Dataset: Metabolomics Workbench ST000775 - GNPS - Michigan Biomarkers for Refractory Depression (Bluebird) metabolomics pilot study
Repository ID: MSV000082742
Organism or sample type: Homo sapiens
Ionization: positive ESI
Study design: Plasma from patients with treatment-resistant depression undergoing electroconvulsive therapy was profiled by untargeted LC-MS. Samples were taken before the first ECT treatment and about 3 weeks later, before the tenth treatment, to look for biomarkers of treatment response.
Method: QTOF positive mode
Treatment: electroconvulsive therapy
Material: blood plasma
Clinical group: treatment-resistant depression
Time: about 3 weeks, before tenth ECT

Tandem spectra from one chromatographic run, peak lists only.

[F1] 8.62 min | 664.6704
mass | 59.063 | 266.291 | 278.283 | 279.289 | 280.286 | 297.305 | 369.350 | 370.356 | 588.604 | 606.627 | 628.624 | 628.648 | 629.549 | 644.633 | 646.636 | 647.542 | 662.546 | 664.669
rel. int. | 166 | 9 | 27 | 47 | 20 | 8 | 10 | 19 | 12 | 19 | 9 | 8 | 21 | 8 | 170 | 17 | 14 | 1000

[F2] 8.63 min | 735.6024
mass | 59.063 | 184.072 | 262.252 | 278.282 | 280.280 | 282.285 | 296.315 | 600.581 | 612.606 | 618.616 | 630.621 | 636.630 | 648.630 | 735.592
rel. int. | 66 | 68 | 152 | 147 | 37 | 31 | 24 | 43 | 79 | 432 | 799 | 177 | 307 | 1000

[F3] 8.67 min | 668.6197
mass | 264.271 | 278.286 | 282.281 | 300.287 | 310.303 | 339.286 | 368.385 | 369.333 | 409.334 | 535.472 | 563.500 | 632.622 | 632.657 | 633.534 | 633.577 | 650.643
rel. int. | 51 | 31 | 74 | 67 | 30 | 139 | 31 | 165 | 31 | 32 | 40 | 109 | 49 | 34 | 395 | 1000

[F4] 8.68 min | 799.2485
mass | 217.017 | 393.039 | 411.044 | 587.052 | 605.073 | 799.252
rel. int. | 599 | 30 | 1000 | 83 | 288 | 205

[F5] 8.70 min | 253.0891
mass | 59.063 | 114.952 | 116.969 | 134.979 | 195.037 | 253.088
rel. int. | 421 | 31 | 762 | 69 | 1000 | 124

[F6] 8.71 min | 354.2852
mass | 57.082 | 59.052 | 87.046 | 101.100 | 103.076 | 116.969 | 121.097 | 146.870 | 148.889 | 163.139 | 175.131 | 232.985 | 233.990 | 253.146 | 273.267 | 294.008 | 319.227 | 354.285
rel. int. | 20 | 123 | 64 | 85 | 526 | 35 | 22 | 47 | 24 | 79 | 427 | 90 | 106 | 42 | 65 | 123 | 23 | 1000

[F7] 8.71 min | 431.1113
mass | 116.968 | 134.978 | 195.036 | 237.083 | 431.110
rel. int. | 160 | 35 | 668 | 1000 | 73

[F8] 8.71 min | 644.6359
mass | 184.072 | 252.271 | 264.269 | 266.276 | 266.297 | 278.284 | 278.318 | 280.321 | 282.282 | 296.290 | 296.309 | 364.294 | 524.981 | 614.609 | 626.621 | 644.628
rel. int. | 9 | 8 | 104 | 5 | 8 | 146 | 5 | 5 | 26 | 27 | 9 | 6 | 10 | 31 | 84 | 1000

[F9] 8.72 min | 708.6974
mass | 59.063 | 59.076 | 410.343 | 411.349 | 412.355 | 549.471 | 574.505 | 575.490 | 593.547 | 605.074 | 631.003 | 650.674 | 658.616 | 658.660 | 663.451 | 691.468 | 706.406 | 708.696
rel. int. | 122 | 24 | 16 | 29 | 26 | 15 | 15 | 19 | 24 | 16 | 20 | 16 | 156 | 17 | 17 | 38 | 43 | 1000

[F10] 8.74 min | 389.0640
mass | 116.968 | 134.978 | 195.036 | 371.053 | 389.066
rel. int. | 284 | 41 | 1000 | 214 | 77

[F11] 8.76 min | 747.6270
mass | 59.064 | 184.070 | 262.250 | 369.351 | 370.355 | 473.350 | 606.542 | 630.619 | 639.558 | 642.640 | 648.617 | 648.651 | 659.580 | 662.554 | 687.568 | 689.568 | 689.629 | 730.423
rel. int. | 199 | 509 | 139 | 777 | 1000 | 77 | 211 | 956 | 90 | 180 | 256 | 188 | 136 | 91 | 163 | 93 | 116 | 96

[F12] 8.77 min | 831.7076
mass | 116.968 | 184.074 | 185.076 | 195.035 | 196.040 | 619.615 | 619.635 | 771.556 | 771.614 | 829.029 | 831.703
rel. int. | 11 | 144 | 23 | 207 | 36 | 7 | 8 | 12 | 8 | 9 | 1000

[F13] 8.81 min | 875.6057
mass | 116.968 | 184.073 | 195.036 | 196.038 | 197.045 | 576.504 | 578.522 | 602.526 | 815.595 | 816.602 | 822.503 | 858.700 | 875.616
rel. int. | 26 | 21 | 393 | 27 | 12 | 18 | 12 | 21 | 19 | 22 | 20 | 12 | 1000

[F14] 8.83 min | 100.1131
mass | 53.042 | 55.057 | 83.087 | 100.113
rel. int. | 38 | 1000 | 721 | 605

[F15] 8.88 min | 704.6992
mass | 59.061 | 59.075 | 184.074 | 185.077 | 335.215 | 336.206 | 336.224 | 337.281 | 369.345 | 369.368 | 370.351 | 407.348 | 419.261 | 646.665 | 669.598 | 686.572 | 702.262 | 704.704
rel. int. | 208 | 92 | 1000 | 84 | 269 | 103 | 124 | 103 | 130 | 140 | 151 | 136 | 69 | 86 | 233 | 147 | 89 | 556

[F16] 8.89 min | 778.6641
mass | 100.112 | 209.012 | 221.051 | 237.045 | 473.327 | 489.344 | 491.335 | 551.513 | 725.598 | 725.626 | 731.589 | 743.622 | 760.648 | 760.687 | 761.616 | 761.650 | 761.711 | 778.665
rel. int. | 62 | 17 | 68 | 24 | 110 | 21 | 18 | 14 | 33 | 17 | 24 | 353 | 14 | 28 | 67 | 14 | 28 | 1000

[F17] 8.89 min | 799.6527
mass | 59.063 | 184.074 | 217.019 | 218.022 | 393.029 | 409.755 | 411.045 | 412.051 | 588.052 | 605.053 | 605.084 | 605.531 | 606.070 | 606.101 | 695.619 | 737.587 | 764.550 | 799.649
rel. int. | 13 | 64 | 154 | 13 | 7 | 13 | 180 | 67 | 14 | 14 | 35 | 6 | 20 | 8 | 7 | 10 | 7 | 1000

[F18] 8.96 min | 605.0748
mass | 217.017 | 411.045 | 605.076
rel. int. | 1000 | 715 | 108

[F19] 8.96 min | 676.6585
mass | 264.268 | 292.300 | 640.632 | 658.645
rel. int. | 208 | 137 | 76 | 1000

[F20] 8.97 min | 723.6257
mass | 59.063 | 369.342 | 370.347 | 551.328 | 607.375 | 608.579 | 608.610 | 632.618 | 632.669 | 636.612 | 636.637 | 647.662 | 650.635 | 663.430 | 706.474 | 706.505 | 706.559 | 723.626
rel. int. | 120 | 55 | 100 | 49 | 77 | 70 | 38 | 137 | 52 | 52 | 92 | 53 | 40 | 40 | 185 | 304 | 69 | 1000

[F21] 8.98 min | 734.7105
mass | 59.063 | 184.071 | 268.299 | 437.363 | 463.375 | 489.390 | 491.406 | 545.453 | 547.462 | 573.487 | 609.243 | 617.645 | 634.640 | 635.652 | 635.694 | 658.645 | 716.660 | 734.708
rel. int. | 99 | 161 | 85 | 405 | 272 | 128 | 155 | 240 | 89 | 325 | 68 | 133 | 143 | 525 | 71 | 63 | 66 | 1000

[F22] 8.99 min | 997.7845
mass | 59.063 | 195.036 | 289.285 | 389.067 | 390.071 | 427.348 | 429.374 | 430.395 | 445.367 | 477.361 | 488.433 | 503.422 | 504.426 | 557.695 | 803.623 | 937.597 | 939.700 | 997.797
rel. int. | 24 | 18 | 13 | 24 | 16 | 37 | 339 | 13 | 266 | 18 | 14 | 31 | 50 | 16 | 22 | 27 | 14 | 1000

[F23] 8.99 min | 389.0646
mass | 116.968 | 134.978 | 195.037 | 371.056 | 389.066
rel. int. | 269 | 36 | 1000 | 204 | 71

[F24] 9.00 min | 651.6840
mass | 252.268 | 264.269 | 265.273 | 282.280 | 283.281 | 603.622 | 615.627 | 633.636
rel. int. | 36 | 349 | 273 | 59 | 44 | 38 | 148 | 1000

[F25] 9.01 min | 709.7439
mass | 59.063 | 60.066 | 264.268 | 341.206 | 409.333 | 410.333 | 411.349 | 412.352 | 435.347 | 436.355 | 522.453 | 550.496 | 575.507 | 576.506 | 604.528 | 633.634 | 651.652 | 707.436
rel. int. | 1000 | 80 | 71 | 64 | 62 | 100 | 172 | 244 | 161 | 224 | 56 | 66 | 68 | 330 | 92 | 336 | 94 | 60

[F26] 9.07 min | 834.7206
mass | 184.074 | 281.052 | 355.069 | 356.073 | 357.068 | 535.437 | 537.452 | 547.472 | 549.489 | 561.449 | 563.467 | 575.503 | 577.520 | 589.482 | 640.661 | 651.532 | 775.530 | 817.688
rel. int. | 407 | 182 | 395 | 269 | 356 | 524 | 1000 | 702 | 357 | 647 | 450 | 397 | 185 | 697 | 162 | 189 | 340 | 683

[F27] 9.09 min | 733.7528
mass | 266.287 | 368.387 | 616.640 | 634.646 | 716.591 | 733.750
rel. int. | 102 | 42 | 176 | 1000 | 48 | 200

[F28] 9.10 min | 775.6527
mass | 59.063 | 184.074 | 221.086 | 223.079 | 296.108 | 371.119 | 445.139 | 445.183 | 445.208 | 463.205 | 658.640 | 658.672 | 676.649 | 715.459 | 715.544 | 733.473 | 773.189 | 775.654
rel. int. | 104 | 29 | 15 | 13 | 16 | 11 | 12 | 16 | 25 | 25 | 36 | 14 | 29 | 177 | 10 | 10 | 12 | 1000

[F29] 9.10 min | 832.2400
mass | 184.079 | 207.032 | 221.084 | 281.051 | 295.100 | 341.019 | 355.071 | 400.984 | 415.038 | 429.093 | 489.050 | 503.109 | 575.500 | 577.134 | 601.535 | 772.602 | 815.241 | 832.234
rel. int. | 9 | 18 | 34 | 47 | 10 | 25 | 208 | 12 | 20 | 33 | 9 | 40 | 22 | 16 | 9 | 10 | 13 | 1000

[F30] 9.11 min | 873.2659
mass | 59.062 | 116.968 | 184.072 | 195.036 | 575.461 | 599.484 | 755.724 | 813.535 | 815.678 | 843.332 | 856.703 | 873.264
rel. int. | 65 | 20 | 45 | 127 | 9 | 9 | 14 | 7 | 22 | 29 | 26 | 1000
